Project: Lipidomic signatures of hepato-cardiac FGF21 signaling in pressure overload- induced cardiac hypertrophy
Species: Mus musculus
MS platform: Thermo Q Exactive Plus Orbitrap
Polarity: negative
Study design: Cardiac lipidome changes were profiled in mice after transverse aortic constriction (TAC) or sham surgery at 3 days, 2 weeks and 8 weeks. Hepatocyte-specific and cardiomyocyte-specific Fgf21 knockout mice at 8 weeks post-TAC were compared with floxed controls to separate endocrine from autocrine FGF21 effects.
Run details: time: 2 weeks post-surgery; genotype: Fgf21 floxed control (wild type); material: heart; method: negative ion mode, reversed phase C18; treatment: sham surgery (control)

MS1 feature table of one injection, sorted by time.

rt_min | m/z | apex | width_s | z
1.87 | 301.9560 | 1.1e5 | 6 | -
1.87 | 475.1641 | 8.0e4 | 5 | -
1.87 | 666.3999 | 6.9e4 | 9 | -
1.87 | 571.1407 | 6.8e4 | 5 | -
1.87 | 581.0432 | 6.7e4 | 10 | -
1.88 | 594.3785 | 1.8e5 | 8 | -
1.88 | 625.0901 | 7.8e4 | 5 | -
1.88 | 289.0118 | 7.8e4 | 15 | -
1.88 | 229.0089 | 7.5e4 | 37 | -
1.88 | 295.0013 | 7.0e4 | 14 | -
1.89 | 472.1562 | 1.2e5 | 6 | -
1.89 | 219.8322 | 1.0e5 | 7 | -
1.90 | 570.1389 | 1.8e5 | 6 | -
1.90 | 583.2568 | 7.8e4 | 6 | -
1.90 | 547.0217 | 7.2e4 | 25 | -
1.90 | 283.7817 | 6.7e4 | 5 | -
1.91 | 401.8812 | 2.2e5 | 7 | 1
1.91 | 425.1648 | 7.9e4 | 5 | -
1.91 | 628.2409 | 6.9e4 | 7 | -
1.92 | 328.2370 | 1.4e5 | 6 | -
1.92 | 629.2384 | 1.0e5 | 7 | -
1.92 | 564.3314 | 9.8e4 | 15 | -
1.93 | 327.1276 | 1.2e5 | 5 | -
1.94 | 200.8506 | 1.3e5 | 7 | -
1.96 | 245.0042 | 7.3e4 | 10 | -
1.98 | 212.9973 | 7.2e4 | 4 | -
1.99 | 241.0103 | 1.6e5 | 28 | -
1.99 | 259.0011 | 1.4e5 | 37 | -
1.99 | 246.9999 | 1.2e5 | 28 | -
1.99 | 273.0170 | 1.1e5 | 25 | -
1.99 | 197.0023 | 8.9e4 | 37 | -
2.00 | 486.1933 | 2.0e5 | 7 | 1
2.00 | 373.0110 | 1.1e5 | 26 | -
2.00 | 337.0300 | 8.7e4 | 25 | -
2.00 | 368.9997 | 7.8e4 | 16 | -
2.00 | 529.1208 | 6.9e4 | 6 | -
2.01 | 429.1956 | 1.7e5 | 7 | -
2.01 | 667.5332 | 1.5e5 | 6 | 1
2.01 | 323.0139 | 1.1e5 | 19 | -
2.01 | 383.0156 | 9.6e4 | 27 | -
2.01 | 333.0188 | 8.9e4 | 18 | -
2.01 | 412.1929 | 7.2e4 | 7 | -
2.01 | 335.0142 | 7.1e4 | 18 | -
2.01 | 369.0361 | 6.9e4 | 24 | -
2.01 | 391.0025 | 6.6e4 | 16 | -
2.02 | 226.9944 | 1.2e5 | 36 | -
2.02 | 543.0471 | 6.6e4 | 25 | -
2.03 | 497.0247 | 7.5e4 | 26 | -
2.04 | 353.1433 | 1.2e5 | 7 | -
2.04 | 341.0044 | 1.1e5 | 27 | -
2.04 | 397.0310 | 7.1e4 | 10 | -
2.04 | 349.0135 | 7.1e4 | 26 | -
2.05 | 465.0181 | 8.0e4 | 28 | -
2.05 | 479.0340 | 7.5e4 | 22 | -
2.05 | 353.0246 | 7.0e4 | 39 | -
2.05 | 451.0392 | 6.9e4 | 27 | -
2.06 | 561.0374 | 6.8e4 | 25 | -
2.06 | 224.9980 | 6.5e4 | 36 | -
2.07 | 451.1644 | 8.8e4 | 6 | -
2.07 | 600.0928 | 7.8e4 | 5 | -
2.07 | 515.0152 | 7.4e4 | 24 | -
2.07 | 245.0042 | 7.4e4 | 5 | -
2.07 | 601.0902 | 6.6e4 | 6 | -
2.08 | 291.0075 | 1.3e5 | 34 | -
2.08 | 405.0173 | 1.0e5 | 24 | -
2.08 | 437.0235 | 8.7e4 | 27 | -
2.08 | 365.0248 | 7.4e4 | 28 | -
2.08 | 501.0364 | 6.8e4 | 26 | -
2.08 | 401.1644 | 6.8e4 | 6 | -
2.08 | 427.0214 | 6.5e4 | 27 | -
2.09 | 303.2334 | 3.9e5 | 7 | 1
2.09 | 212.9974 | 1.0e5 | 7 | -
2.09 | 433.0120 | 9.4e4 | 37 | -
2.09 | 305.0232 | 8.6e4 | 26 | -
2.10 | 432.1616 | 2.9e5 | 6 | 1
2.10 | 192.9885 | 9.3e4 | 37 | -
2.10 | 546.1390 | 9.2e4 | 5 | -
2.11 | 448.1566 | 1.2e5 | 5 | -
2.11 | 289.0119 | 7.6e4 | 14 | -
2.14 | 401.8814 | 1.4e5 | 49 | 1
2.16 | 215.8454 | 2.0e5 | 48 | -
2.16 | 554.3834 | 1.7e5 | 9 | -
2.16 | 230.9881 | 7.1e4 | 5 | -
2.17 | 287.9040 | 1.2e5 | 48 | -
2.19 | 429.1745 | 1.9e5 | 6 | -
2.21 | 202.9388 | 6.4e4 | 15 | -
2.22 | 245.0043 | 7.1e4 | 9 | -
2.22 | 681.0390 | 6.8e4 | 7 | -
2.23 | 424.1569 | 1.6e5 | 6 | -
2.23 | 377.1645 | 9.9e4 | 7 | -
2.23 | 491.7840 | 8.2e4 | 12 | -
2.23 | 419.0328 | 8.0e4 | 7 | -
2.23 | 308.9980 | 7.4e4 | 8 | -
2.23 | 201.9399 | 6.9e4 | 15 | -
2.24 | 522.1388 | 1.6e5 | 7 | 1
2.24 | 160.8915 | 1.1e5 | 18 | -
2.24 | 156.8937 | 1.1e5 | 17 | -
2.24 | 161.8929 | 8.0e4 | 13 | -
2.24 | 198.9411 | 6.9e4 | 14 | -
2.24 | 538.1339 | 6.8e4 | 6 | -
2.25 | 380.1625 | 2.8e5 | 6 | 1
2.25 | 159.8927 | 1.1e5 | 18 | -
2.26 | 212.9974 | 9.4e4 | 10 | -
2.26 | 158.8919 | 7.1e4 | 17 | -
2.26 | 190.8874 | 6.5e4 | 20 | -
2.27 | 279.2332 | 1.3e5 | 8 | -
2.27 | 519.0269 | 6.9e4 | 7 | -
2.28 | 220.8869 | 1.8e5 | 4 | -
2.28 | 222.8839 | 1.1e5 | 7 | -
2.28 | 466.3308 | 9.8e4 | 8 | -
2.28 | 164.8943 | 7.2e4 | 15 | -
2.42 | 200.8511 | 1.6e5 | 45 | -
2.51 | 242.9057 | 7.7e4 | 59 | -
2.52 | 405.1745 | 1.0e5 | 6 | -
2.56 | 417.8765 | 8.5e4 | 34 | -
2.57 | 222.8839 | 8.8e4 | 9 | -
2.58 | 198.8736 | 6.6e4 | 10 | -
2.62 | 234.8197 | 9.4e4 | 32 | -
2.65 | 596.3944 | 3.2e5 | 8 | 1
2.65 | 300.7846 | 8.9e4 | 35 | -
2.67 | 219.8323 | 8.4e4 | 47 | -
2.73 | 197.8559 | 8.1e4 | 40 | -
2.78 | 541.1291 | 8.3e4 | 7 | 1
2.85 | 356.1598 | 1.6e5 | 8 | -
2.86 | 400.1563 | 1.4e5 | 6 | -
2.86 | 498.1390 | 1.3e5 | 6 | 1
2.86 | 501.0363 | 7.0e4 | 16 | -
2.86 | 367.0041 | 6.5e4 | 7 | -
2.87 | 368.9998 | 7.1e4 | 19 | -
2.87 | 514.1336 | 6.8e4 | 5 | -
2.88 | 387.0270 | 8.3e4 | 18 | -
2.88 | 255.2331 | 6.9e4 | 9 | -
2.89 | 353.1645 | 9.9e4 | 6 | -
2.89 | 365.0247 | 6.8e4 | 15 | -
2.90 | 395.0153 | 7.1e4 | 15 | -
2.90 | 369.0361 | 6.5e4 | 16 | -
2.91 | 355.0203 | 1.3e5 | 17 | -
2.91 | 437.0235 | 9.4e4 | 16 | -
2.91 | 192.9885 | 8.5e4 | 18 | -
2.91 | 657.0388 | 7.1e4 | 7 | -
2.92 | 212.9974 | 1.0e5 | 11 | -
2.92 | 405.0173 | 9.9e4 | 18 | -
2.92 | 305.0233 | 9.2e4 | 16 | -
2.92 | 308.9981 | 8.8e4 | 19 | -
2.92 | 230.9882 | 7.0e4 | 9 | -
2.93 | 241.0103 | 1.3e5 | 18 | -
2.93 | 291.0075 | 1.2e5 | 18 | -
2.93 | 433.0121 | 8.6e4 | 17 | -
2.93 | 465.0182 | 8.1e4 | 17 | -
2.93 | 186.9979 | 8.0e4 | 16 | -
2.93 | 313.0123 | 6.7e4 | 18 | -
2.95 | 514.2245 | 2.4e5 | 8 | 1
2.95 | 273.0170 | 9.6e4 | 17 | -
2.95 | 234.9833 | 6.6e4 | 26 | -
2.97 | 343.8535 | 1.9e5 | 9 | -
2.97 | 491.7840 | 1.5e5 | 12 | -
2.97 | 260.9047 | 9.0e4 | 8 | -
2.97 | 492.7819 | 8.9e4 | 14 | -
2.97 | 323.8853 | 8.7e4 | 8 | -
2.97 | 423.0081 | 7.9e4 | 18 | -
2.97 | 565.7147 | 7.7e4 | 16 | -
2.97 | 511.0398 | 7.1e4 | 16 | -
2.97 | 905.0149 | 6.7e4 | 5 | 1
2.98 | 843.4908 | 1.5e5 | 4 | 1
2.98 | 265.1481 | 8.6e4 | 6 | -
2.98 | 293.1763 | 8.0e4 | 12 | -
2.98 | 401.0059 | 8.0e4 | 17 | -
2.98 | 837.4914 | 7.2e4 | 4 | -
2.99 | 325.1849 | 3.8e5 | 7 | 1
2.99 | 311.1693 | 3.4e5 | 7 | 1
2.99 | 455.2326 | 3.0e5 | 4 | -
2.99 | 780.5225 | 2.0e5 | 5 | 1
2.99 | 314.8610 | 1.9e5 | 7 | -
2.99 | 722.6002 | 1.8e5 | 4 | -
2.99 | 340.8601 | 1.7e5 | 11 | -
2.99 | 489.7886 | 1.3e5 | 8 | -
2.99 | 841.4899 | 1.2e5 | 4 | 1
2.99 | 259.9042 | 9.7e4 | 10 | -
2.99 | 528.1872 | 9.3e4 | 8 | -
2.99 | 525.1881 | 9.1e4 | 6 | -
2.99 | 297.1628 | 8.4e4 | 8 | -
2.99 | 529.1855 | 8.2e4 | 7 | -
2.99 | 313.8631 | 7.7e4 | 11 | -
2.99 | 311.1638 | 7.3e4 | 5 | -
2.99 | 356.9081 | 7.0e4 | 8 | -
2.99 | 757.0851 | 6.7e4 | 7 | -
2.99 | 445.0121 | 6.6e4 | 18 | -
3.01 | 379.1801 | 2.4e5 | 4 | -
3.01 | 339.2006 | 2.0e5 | 7 | 1
3.01 | 490.7864 | 2.0e5 | 13 | -
3.01 | 403.3072 | 1.7e5 | 6 | 1
3.01 | 332.8273 | 1.5e5 | 8 | -
3.01 | 297.1532 | 1.3e5 | 6 | -
3.01 | 840.4907 | 1.0e5 | 3 | -
3.01 | 383.0156 | 8.4e4 | 17 | -
3.01 | 340.9408 | 8.1e4 | 10 | -
3.01 | 515.0150 | 7.4e4 | 15 | -
3.01 | 298.8658 | 7.4e4 | 7 | -
3.01 | 447.0279 | 7.2e4 | 17 | -
3.01 | 579.1061 | 7.1e4 | 3 | -
3.01 | 349.0135 | 6.9e4 | 16 | -
3.01 | 543.0279 | 6.5e4 | 12 | -
3.02 | 199.8638 | 1.5e5 | 8 | -
3.02 | 202.8583 | 1.3e5 | 8 | -
3.02 | 297.8679 | 8.2e4 | 7 | -
3.02 | 530.1880 | 7.3e4 | 5 | -
3.02 | 182.9864 | 7.0e4 | 16 | -
3.02 | 615.0460 | 6.8e4 | 16 | -
3.03 | 161.9124 | 2.1e5 | 10 | -
3.03 | 260.8991 | 2.1e5 | 8 | -
3.03 | 531.1867 | 1.1e5 | 8 | -
3.03 | 341.0045 | 1.1e5 | 17 | -
3.03 | 440.2242 | 8.6e4 | 8 | -
3.03 | 419.0330 | 7.3e4 | 14 | -
3.04 | 473.2831 | 1.0e5 | 9 | -
3.04 | 203.8566 | 9.9e4 | 11 | -
3.04 | 281.2490 | 8.4e4 | 5 | -
3.04 | 579.0281 | 7.0e4 | 17 | -
3.04 | 451.0029 | 6.6e4 | 17 | -
3.05 | 410.1773 | 1.2e5 | 5 | -
3.05 | 323.0139 | 1.1e5 | 17 | -
3.05 | 373.0111 | 1.1e5 | 18 | -
3.05 | 469.0296 | 8.9e4 | 16 | -
3.05 | 415.0217 | 8.3e4 | 17 | -
3.05 | 230.9883 | 7.2e4 | 16 | -
3.05 | 417.0173 | 6.9e4 | 18 | -
3.05 | 301.0120 | 6.7e4 | 17 | -
3.05 | 391.0021 | 6.7e4 | 17 | -
3.05 | 397.0310 | 6.6e4 | 17 | -
3.06 | 351.0092 | 1.2e5 | 19 | -
3.06 | 337.0300 | 1.0e5 | 16 | -
3.06 | 479.0339 | 7.3e4 | 16 | -
3.06 | 533.0427 | 6.6e4 | 18 | -
3.07 | 245.0042 | 7.6e4 | 7 | -
3.14 | 582.4151 | 7.4e4 | 9 | 1
3.17 | 173.9251 | 8.0e4 | 43 | -
3.19 | 492.3467 | 3.6e5 | 6 | 1
3.28 | 494.3624 | 1.0e5 | 5 | 1
3.31 | 839.4881 | 1.9e5 | 6 | 1
3.31 | 200.8509 | 1.5e5 | 45 | -
3.33 | 220.8868 | 2.9e5 | 2 | -
3.33 | 222.8839 | 2.0e5 | 7 | -
3.33 | 198.8736 | 1.1e5 | 2 | -
3.36 | 511.2774 | 1.0e5 | 6 | 1
3.39 | 815.4884 | 1.2e5 | 6 | 1
3.45 | 425.3071 | 7.2e4 | 4 | -
3.47 | 234.8196 | 8.3e4 | 32 | -
3.48 | 300.7846 | 8.6e4 | 31 | -
3.49 | 256.9553 | 6.5e4 | 45 | -
3.50 | 866.5561 | 1.4e5 | 9 | 1
3.51 | 864.5411 | 6.7e4 | 7 | 1
3.54 | 882.5517 | 7.3e4 | 11 | -
3.57 | 818.5563 | 8.4e4 | 8 | 1
3.59 | 624.4254 | 2.8e5 | 7 | 1
3.59 | 650.4413 | 8.9e4 | 8 | 1
3.59 | 965.4294 | 6.8e4 | 6 | 1
3.60 | 968.4272 | 8.4e4 | 7 | 1
3.60 | 852.4833 | 7.7e4 | 8 | 1
3.61 | 212.9973 | 7.3e4 | 12 | -
3.64 | 866.5561 | 7.7e4 | 14 | -
3.68 | 767.4879 | 6.9e4 | 7 | -
3.69 | 778.5043 | 7.8e4 | 10 | -
3.71 | 791.4880 | 8.0e4 | 7 | 1
3.72 | 287.9040 | 1.5e5 | 45 | 1
3.78 | 828.4837 | 1.5e5 | 7 | 1
3.79 | 212.9973 | 7.6e4 | 11 | -
3.79 | 804.5201 | 6.9e4 | 20 | 1
3.80 | 465.0181 | 8.5e4 | 14 | -
3.81 | 412.1929 | 3.7e5 | 7 | 1
3.81 | 428.1878 | 1.3e5 | 6 | -
3.81 | 273.0170 | 1.1e5 | 10 | -
3.81 | 337.0300 | 9.8e4 | 10 | -
3.81 | 561.0373 | 7.6e4 | 10 | -
3.81 | 477.0185 | 6.7e4 | 13 | -
3.81 | 447.0279 | 6.5e4 | 14 | -
3.82 | 386.2092 | 3.3e5 | 5 | 1
3.82 | 415.0217 | 1.1e5 | 9 | -
3.82 | 387.0268 | 8.5e4 | 13 | -
3.82 | 333.0188 | 8.5e4 | 12 | -
3.82 | 202.9388 | 8.4e4 | 13 | -
3.82 | 343.8535 | 8.3e4 | 12 | -
3.82 | 186.9979 | 8.1e4 | 11 | -
3.82 | 369.0360 | 8.0e4 | 10 | -
3.82 | 542.1654 | 7.9e4 | 5 | -
3.82 | 324.8948 | 6.8e4 | 77 | -
3.82 | 511.0400 | 6.6e4 | 11 | -
3.83 | 526.1701 | 1.6e5 | 7 | 1
3.83 | 405.0174 | 9.8e4 | 12 | -
3.83 | 419.0329 | 8.3e4 | 10 | -
3.83 | 685.0708 | 7.3e4 | 6 | -
3.83 | 293.1764 | 7.0e4 | 7 | -
3.83 | 527.0348 | 6.4e4 | 10 | -
3.85 | 511.2773 | 1.8e5 | 5 | 1
3.85 | 355.0203 | 1.4e5 | 10 | -
3.85 | 456.8332 | 1.1e5 | 12 | -
3.85 | 373.0112 | 1.0e5 | 16 | -
3.85 | 381.1958 | 1.0e5 | 5 | -
3.85 | 491.7842 | 8.4e4 | 7 | 1
3.85 | 489.7887 | 6.8e4 | 8 | -
3.85 | 551.0341 | 6.6e4 | 13 | -
3.86 | 243.9530 | 1.2e5 | 98 | -
3.86 | 323.0140 | 1.1e5 | 15 | -
3.86 | 469.0294 | 8.4e4 | 11 | -
3.86 | 451.0392 | 7.4e4 | 14 | -
3.86 | 519.0266 | 7.2e4 | 13 | -
3.86 | 497.0247 | 7.1e4 | 10 | -
3.86 | 479.0340 | 6.8e4 | 12 | -
3.87 | 291.0075 | 1.3e5 | 15 | -
3.87 | 490.7864 | 1.1e5 | 11 | -
3.87 | 212.9973 | 8.8e4 | 5 | -
3.87 | 283.2646 | 7.2e4 | 8 | -
3.87 | 245.0043 | 7.2e4 | 17 | -
3.88 | 437.0232 | 8.5e4 | 12 | -
3.90 | 409.2057 | 8.3e4 | 5 | -
3.91 | 806.5360 | 6.9e4 | 5 | 1
3.94 | 870.5305 | 6.8e4 | 9 | 1
3.99 | 217.8777 | 9.4e4 | 126 | -
4.05 | 197.8558 | 8.4e4 | 85 | -
4.12 | 793.5038 | 2.1e5 | 6 | 1
4.15 | 867.5197 | 2.5e5 | 7 | 1
4.15 | 782.4779 | 1.0e5 | 7 | 1
4.17 | 843.5194 | 1.3e5 | 7 | 1
4.18 | 819.5199 | 1.2e5 | 6 | -
4.19 | 346.1780 | 7.1e4 | 4 | -
4.21 | 820.5238 | 7.4e4 | 6 | -
4.24 | 764.4674 | 1.2e5 | 8 | 1
4.28 | 880.5150 | 2.3e5 | 9 | -
4.30 | 846.5306 | 1.8e5 | 8 | 1
4.36 | 190.8584 | 8.1e4 | 128 | -
4.40 | 417.8765 | 8.8e4 | 61 | 1
4.43 | 894.5887 | 8.3e4 | 14 | 1
4.43 | 796.5147 | 6.5e4 | 11 | 1
4.47 | 881.5200 | 1.9e5 | 7 | 1
4.48 | 869.5356 | 1.1e5 | 6 | 1
4.49 | 793.5039 | 1.0e5 | 7 | 1
4.52 | 817.5042 | 9.3e4 | 8 | 1
4.53 | 740.4676 | 8.0e4 | 7 | 1
4.55 | 200.8508 | 1.5e5 | 75 | -
4.56 | 808.4933 | 4.0e5 | 6 | 1
4.56 | 219.8323 | 1.6e5 | 73 | -
4.56 | 856.5149 | 1.3e5 | 14 | -
4.56 | 821.5911 | 8.2e4 | 6 | 1
4.58 | 772.5148 | 6.6e4 | 11 | -
4.63 | 857.5194 | 1.9e5 | 8 | 1
4.64 | 806.4993 | 3.1e5 | 11 | 1
4.65 | 761.5463 | 3.2e5 | 8 | 1
4.68 | 652.4571 | 3.2e5 | 9 | 1
4.68 | 806.5355 | 1.0e5 | 10 | 1
4.70 | 220.8868 | 1.8e5 | 7 | -
4.70 | 804.5202 | 6.9e4 | 8 | 1
4.73 | 401.8814 | 3.6e5 | 62 | -
4.73 | 244.8971 | 1.1e5 | 85 | -
4.75 | 244.9170 | 8.4e4 | 17 | -
4.75 | 183.9162 | 6.9e4 | 10 | -
4.75 | 399.8870 | 6.7e4 | 42 | -
4.77 | 798.5304 | 1.9e5 | 12 | 1
4.77 | 322.7983 | 8.4e4 | 40 | -
4.77 | 212.9972 | 7.7e4 | 10 | -
4.78 | 359.8462 | 1.3e5 | 35 | -
4.78 | 933.4235 | 1.1e5 | 7 | 1
4.78 | 1071.4918 | 1.1e5 | 6 | 1
4.78 | 938.5932 | 7.8e4 | 8 | -
4.79 | 844.5145 | 3.3e5 | 8 | 1
4.79 | 332.8273 | 1.8e5 | 35 | -
4.79 | 230.9881 | 7.1e4 | 7 | -
4.79 | 334.8243 | 6.7e4 | 13 | -
4.79 | 276.9916 | 6.5e4 | 21 | -
4.81 | 212.9102 | 3.6e5 | 136 | -
4.82 | 212.9973 | 8.5e4 | 13 | -
4.82 | 245.0042 | 6.7e4 | 33 | -
4.83 | 180.9883 | 1.0e5 | 119 | -
4.83 | 243.9135 | 8.8e4 | 16 | -
4.83 | 767.4880 | 7.3e4 | 8 | -
4.85 | 446.8044 | 8.0e4 | 21 | -
4.85 | 227.9066 | 7.2e4 | 37 | -
4.85 | 324.7953 | 6.6e4 | 33 | -
4.86 | 898.5621 | 1.9e5 | 7 | 1
4.87 | 409.3117 | 1.8e5 | 6 | 1
4.87 | 229.8613 | 1.3e5 | 66 | -
4.87 | 349.8173 | 1.1e5 | 71 | -
4.87 | 277.8749 | 1.0e5 | 70 | -
4.87 | 734.4779 | 3.8e5 | 7 | 1
4.87 | 834.5310 | 8.0e4 | 6 | -
4.89 | 283.7818 | 9.5e4 | 61 | -
4.91 | 778.5166 | 7.6e4 | 6 | -
4.92 | 402.8815 | 1.3e5 | 41 | -
4.94 | 795.5193 | 1.1e5 | 7 | -
4.95 | 243.8992 | 9.5e4 | 118 | -
5.00 | 722.4990 | 2.1e5 | 9 | 1
5.01 | 769.5036 | 2.3e5 | 8 | 1
5.01 | 743.4882 | 1.0e5 | 8 | -
5.02 | 856.5510 | 8.8e4 | 7 | 1
5.04 | 212.9972 | 7.7e4 | 3 | -
5.05 | 710.4776 | 8.4e4 | 8 | 1
5.05 | 821.5355 | 8.1e4 | 7 | -
5.08 | 212.9972 | 9.0e4 | 4 | -
5.08 | 894.4813 | 8.7e4 | 9 | 1
5.08 | 772.4939 | 7.3e4 | 7 | -
5.08 | 685.5205 | 6.6e4 | 9 | -
5.09 | 358.8484 | 9.3e4 | 35 | -
